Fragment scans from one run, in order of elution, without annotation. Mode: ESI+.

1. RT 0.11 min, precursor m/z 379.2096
mass = [214.953, 258.961, 256.967, 149.024, 280.097, 154.932, 196.944, 257.001, 319.005, 172.944]
ab = [999, 418, 218, 188, 128, 121, 112, 105, 98, 92]

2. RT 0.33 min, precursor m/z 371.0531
mass = [195.028, 268.255, 371.057, 266.981, 59.061, 116.961, 328.985, 134.973, 280.055, 111.039]
ab = [999, 800, 459, 292, 275, 258, 238, 180, 120, 100]

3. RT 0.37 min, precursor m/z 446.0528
mass = [179.040, 177.042, 287.049, 283.041, 285.045, 340.039, 338.049, 185.960, 232.039, 181.034]
ab = [999, 740, 482, 359, 309, 295, 280, 277, 248, 205]

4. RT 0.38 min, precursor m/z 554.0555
mass = [112.896, 194.017, 186.824, 241.991, 207.992, 114.900, 136.934, 292.877, 260.761, 114.891]
ab = [999, 834, 545, 414, 288, 280, 233, 228, 215, 214]

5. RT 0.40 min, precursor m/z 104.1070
mass = [104.104, 60.081, 58.065, 59.073]
ab = [999, 598, 487, 42]

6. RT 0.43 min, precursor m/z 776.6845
mass = [580.731, 482.756, 776.684, 308.847, 596.877, 480.755, 332.892, 310.847, 286.803, 678.721]
ab = [999, 547, 469, 461, 287, 286, 282, 260, 227, 221]

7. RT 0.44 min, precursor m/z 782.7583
mass = [782.758, 586.806, 488.831, 308.850, 602.780, 292.875, 504.804, 332.894, 684.775, 234.917]
ab = [999, 984, 876, 714, 620, 532, 461, 390, 330, 280]

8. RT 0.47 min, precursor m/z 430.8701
mass = [234.917, 136.940, 332.895, 430.871]
ab = [999, 938, 726, 87]

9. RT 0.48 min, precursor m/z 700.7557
mass = [602.776, 308.851, 504.802, 332.893, 700.751, 234.915, 136.940, 406.821, 368.852, 210.878]
ab = [999, 967, 798, 467, 423, 187, 178, 159, 134, 101]

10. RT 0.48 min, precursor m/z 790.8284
mass = [605.552, 790.821, 594.868, 496.901, 316.923, 512.883, 610.844, 594.893, 632.783, 692.867]
ab = [999, 397, 237, 232, 195, 183, 150, 145, 117, 109]

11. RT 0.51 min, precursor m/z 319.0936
mass = [319.095, 138.938, 136.940, 220.941, 236.914, 218.942, 234.918, 220.904, 274.912, 94.930]
ab = [999, 238, 191, 132, 73, 68, 54, 39, 37, 31]

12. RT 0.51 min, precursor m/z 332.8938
mass = [136.940, 234.917, 332.893, 272.946]
ab = [999, 715, 152, 56]

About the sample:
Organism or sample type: Mus musculus
This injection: strain: BTBR; treatment: high-fat diet (54% kcal lard); material: sciatic nerve; time: 36 weeks of age; method: QTOF positive mode; genotype: wild type
Dataset: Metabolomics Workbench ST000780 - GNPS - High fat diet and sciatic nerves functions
